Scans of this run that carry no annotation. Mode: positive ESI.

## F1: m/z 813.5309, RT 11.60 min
184.072 12
184.104 4
198.978 5
264.266 7
299.122 6
364.375 7
413.248 4
441.281 7
447.312 5
614.787 5
680.430 7
719.225 6
768.720 6
809.601 7
810.599 5
811.513 4
811.578 5
811.644 5
813.532 100

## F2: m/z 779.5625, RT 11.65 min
97.028 4
199.012 5
313.275 7
358.171 4
438.248 4
495.556 3
497.310 8
498.310 6
499.312 4
506.288 4
523.326 13
524.333 4
538.806 4
617.525 5
618.506 4
710.546 3
723.485 3
733.452 3
769.178 4
775.532 4
777.571 5
779.567 100

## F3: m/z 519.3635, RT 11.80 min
200.113 9
268.300 7
270.321 19
300.883 8
381.301 7
517.372 12
519.368 100

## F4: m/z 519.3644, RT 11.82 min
268.304 4
270.319 56
271.327 9
295.114 6
296.118 5
385.190 6
407.242 13
407.304 5
408.250 4
517.292 5
517.371 8
517.461 6
517.536 5
519.365 100

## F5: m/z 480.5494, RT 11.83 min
162.940 7
172.111 4
242.285 8
273.104 6
441.306 6
478.491 5
478.820 7
480.549 100

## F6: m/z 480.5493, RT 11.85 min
222.912 4
228.262 6
410.329 4
441.135 4
454.397 6
455.385 3
478.497 3
480.552 100

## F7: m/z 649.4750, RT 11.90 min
226.947 7
308.914 6
407.257 6
408.248 14
435.289 10
558.813 6
562.449 25
563.462 11
631.477 7
632.479 6
646.475 7
647.445 7
649.479 100

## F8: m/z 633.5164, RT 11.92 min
123.117 5
137.071 73
158.966 21
226.954 17
362.938 15
363.865 6
373.285 16
391.291 19
392.296 8
430.916 7
494.578 6
498.903 6
498.942 5
519.434 5
550.833 6
563.453 6
569.489 7
598.395 7
616.505 7
630.578 5
631.114 25
633.517 100

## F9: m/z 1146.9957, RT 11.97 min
366.130 2
481.546 4
494.564 100
495.567 45
496.569 15
675.430 7
676.399 3
676.435 4
677.430 3
737.514 5
883.589 4
1147.005 14

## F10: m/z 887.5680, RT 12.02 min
145.051 2
211.202 2
265.967 2
283.013 2
285.239 2
405.133 3
494.564 10
495.570 7
496.573 2
497.293 2
631.329 29
632.335 9
633.336 2
634.331 2
655.485 2
659.364 14
660.361 4
661.369 2
884.620 4
884.713 2
885.633 6
887.571 100

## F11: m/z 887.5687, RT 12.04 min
97.024 3
223.094 3
347.096 2
374.147 2
494.566 13
495.568 9
496.575 5
580.337 3
631.328 16
631.815 3
632.331 4
633.328 3
659.362 10
661.359 2
725.524 3
737.218 3
836.878 3
856.657 3
884.605 5
884.620 5
885.621 6
887.572 100

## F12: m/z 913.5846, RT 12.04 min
134.095 3
381.287 4
469.291 3
469.333 3
480.548 4
494.567 13
495.563 6
496.575 3
522.598 10
523.601 3
631.333 17
632.339 7
685.379 6
686.373 5
692.197 3
779.564 5
780.566 5
781.573 3
803.082 4
909.645 3
911.627 2
913.588 100

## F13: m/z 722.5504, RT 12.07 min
184.075 13
226.959 5
335.215 5
353.223 20
494.555 11
618.830 8
655.503 11
656.476 5
685.441 28
686.431 7
719.474 8
719.523 6
719.563 21
720.473 14
720.557 12
722.556 100

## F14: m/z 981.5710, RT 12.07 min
226.956 7
421.130 6
494.563 20
495.561 12
537.380 5
631.330 22
685.368 6
722.553 12
736.116 8
780.576 9
874.442 8
913.580 100
913.694 6
914.590 45
915.347 5
915.607 19
916.576 15
916.685 5
935.568 11
978.756 7
979.700 7
981.579 16

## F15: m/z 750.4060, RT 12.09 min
122.073 6
125.001 6
184.070 4
216.931 5
224.152 7
381.211 4
635.468 5
686.711 5
688.528 6
693.055 5
693.354 8
709.379 100
709.644 6
709.867 6
710.386 56
711.379 33
712.379 17
712.483 4
713.380 11
747.507 7
747.579 5
748.592 5

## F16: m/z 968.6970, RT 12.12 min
252.272 31
264.269 100
264.329 9
265.274 15
282.278 19
283.277 9
480.551 9
494.566 9
522.596 21
600.601 9
601.609 11
612.599 16
630.618 52
630.690 10
631.623 18
648.630 20
649.636 19
792.684 10
793.680 8
954.720 25
955.725 18
968.707 58

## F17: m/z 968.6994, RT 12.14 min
226.956 6
252.268 9
264.269 100
265.273 17
266.274 12
282.280 11
349.345 7
522.603 26
524.620 7
548.026 8
612.603 12
630.617 34
631.613 22
648.643 21
649.642 20
678.717 10
913.587 8
946.643 8
954.732 21
955.733 11
956.747 8
968.706 49

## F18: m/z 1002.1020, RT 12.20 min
263.165 8
494.564 100
495.565 45
496.577 14
522.597 6
697.475 5
912.151 7
913.705 8
997.691 7
998.681 11
998.727 5
999.657 7
999.718 7

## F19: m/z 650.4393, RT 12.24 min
125.133 7
312.877 5
362.914 8
420.229 5
438.228 16
439.231 7
510.461 6
606.401 8
607.417 8
647.557 17
647.629 12
648.423 8
648.561 8
650.439 100

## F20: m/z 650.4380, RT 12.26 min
263.285 7
330.908 7
348.893 7
379.912 4
396.216 14
413.266 4
438.230 15
439.228 5
512.860 7
579.456 6
606.409 6
630.625 5
647.391 4
647.427 9
647.551 7
648.432 7
648.725 6
650.438 100

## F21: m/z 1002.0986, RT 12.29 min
263.197 5
313.182 7
362.935 4
480.547 6
494.564 100
495.566 40
496.572 16
553.391 11
554.383 8
746.195 8
757.110 7
798.728 7
910.732 4
940.585 9
943.661 5
957.718 4
997.710 5
998.684 6

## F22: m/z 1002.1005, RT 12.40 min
310.308 6
423.940 7
494.566 100
495.568 60
496.565 15
522.598 9
523.590 5
685.470 7
999.647 5

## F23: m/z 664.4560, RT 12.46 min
268.959 4
322.865 5
334.237 5
396.216 12
397.220 5
403.260 9
420.216 6
421.267 11
422.277 6
438.232 12
439.224 5
576.462 9
595.495 4
620.427 6
621.440 4
646.481 5
647.487 4
661.480 4
661.535 4
662.450 5
662.551 4
664.455 100

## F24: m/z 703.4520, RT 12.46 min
158.963 8
184.072 4
226.952 18
362.924 4
430.909 9
494.551 4
495.576 5
566.889 5
569.392 6
621.417 4
623.079 4
664.476 7
699.508 4
699.991 6
700.544 4
701.515 9
703.451 100

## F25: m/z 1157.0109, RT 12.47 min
226.951 3
480.550 11
481.555 5
494.474 3
494.568 100
495.568 40
495.939 3
496.578 4
497.576 5
522.582 3
566.898 3
599.463 4
620.449 4
625.562 4
648.524 3
781.892 4
883.463 4
1157.001 18

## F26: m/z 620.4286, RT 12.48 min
115.089 8
116.072 1
123.120 2
158.961 1
226.955 1
240.923 3
261.989 2
334.243 2
335.250 2
336.336 2
352.252 2
366.299 3
383.320 1
384.311 2
545.867 2
602.424 3
617.455 2
617.615 2
618.387 1
618.427 5
620.428 100

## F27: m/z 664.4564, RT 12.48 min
145.069 4
359.262 6
396.213 7
420.212 3
421.265 6
422.260 3
427.299 4
438.232 6
438.292 4
439.218 3
521.467 3
558.453 4
576.455 9
577.471 5
618.773 3
621.431 3
661.389 5
661.505 4
662.442 6
662.536 4
664.453 100

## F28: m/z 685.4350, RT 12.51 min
128.040 3
158.962 2
184.071 3
195.120 3
245.154 3
280.897 2
287.198 3
359.026 3
413.239 3
435.282 2
543.441 2
619.522 5
620.428 29
620.525 3
621.432 5
622.430 3
655.458 5
682.696 3
683.485 2
685.434 100

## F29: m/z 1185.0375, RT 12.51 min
522.598 100
523.597 45
524.598 10
525.616 4
685.430 3
896.139 5
915.508 4
1110.158 4
1185.029 14

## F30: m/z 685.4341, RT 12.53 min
162.942 1
216.927 1
287.199 2
359.300 1
360.031 2
413.242 2
414.235 1
616.852 1
618.784 1
619.530 3
620.429 19
620.519 3
620.973 1
621.427 7
621.524 1
622.427 2
655.462 4
656.458 2
682.502 2
682.568 1
683.433 1
685.432 100

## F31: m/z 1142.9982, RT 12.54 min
226.954 8
480.549 100
481.553 48
482.558 5
495.553 4
621.440 4
670.513 8
685.426 6
693.143 7
737.504 9
739.512 6
832.051 5
874.176 9
992.899 6
996.719 6
1009.471 4
1052.680 5
1142.984 12

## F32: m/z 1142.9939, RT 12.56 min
226.948 15
479.017 4
480.549 100
481.550 56
482.555 15
523.615 4
610.722 6
665.458 5
669.516 5
737.508 6
738.513 6
776.630 5
805.604 6
826.734 7
940.615 4
1045.777 7
1143.007 16

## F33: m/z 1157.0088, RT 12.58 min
226.950 2
494.569 100
495.571 34
496.571 11
1157.014 12

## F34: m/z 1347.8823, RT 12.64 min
158.968 7
226.939 9
226.961 11
566.882 5
669.519 15
685.436 100
686.435 40
687.443 9
737.517 9
805.505 7
887.216 8
1257.737 9
1260.679 8
1346.340 8
1347.886 22

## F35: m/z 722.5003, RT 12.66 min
124.999 7
146.986 6
158.966 4
184.074 24
226.956 19
479.273 7
488.864 7
494.564 5
537.509 5
540.473 7
578.529 5
635.781 7
655.521 6
657.507 6
685.435 100
686.434 7
720.558 7

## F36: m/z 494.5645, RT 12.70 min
140.917 8
158.929 6
214.917 14
218.910 5
232.930 8
250.945 10
351.816 5
375.859 4
393.836 4
407.789 4
412.448 5
424.158 7
426.270 5
426.335 5
436.347 4
438.343 4
441.497 5
448.852 5
452.347 4
469.299 6
492.831 7
494.567 100

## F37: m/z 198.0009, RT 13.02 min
114.970 13
117.937 11
120.953 29
122.953 13
125.131 9
134.942 13
138.963 51
140.958 20
154.960 9
156.968 76
158.004 48
158.968 32
164.972 9
170.962 13
171.980 9
174.983 100
175.956 11
176.978 18
179.991 20
180.988 10
181.986 13
198.002 42

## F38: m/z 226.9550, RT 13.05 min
120.956 15
138.965 30
140.974 9
145.933 16
148.953 13
156.978 28
163.942 17
166.959 19
167.974 9
174.987 26
183.941 14
184.970 100
185.970 10
186.960 20
190.930 13
194.906 12
200.947 22
202.979 10
203.958 11
207.989 17
208.936 10
209.959 8

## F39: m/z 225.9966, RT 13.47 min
117.936 9
118.078 9
120.952 12
128.952 15
138.966 20
145.929 10
155.959 9
156.974 28
166.962 29
167.001 9
171.133 9
174.931 9
174.987 22
184.970 100
185.971 9
186.959 24
191.941 14
202.952 16
202.977 10
207.987 24
209.949 13
225.998 12

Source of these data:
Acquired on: maXis
Preparation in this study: Tooth scrapings extracted with 2:1:1 methanol-acetonitrile-water, sonicated, dried, redissolved in 80% methanol; UPLC Kinetex C18, maXis Q-TOF, positive ESI, m/z 50-2000, data-dependent MS/MS.
Clinical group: chronic periodontitis
Time: month 3 (visit 3)
Method: C18 reversed-phase UPLC, maXis Q-TOF, positive ESI
Data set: Periodontitis
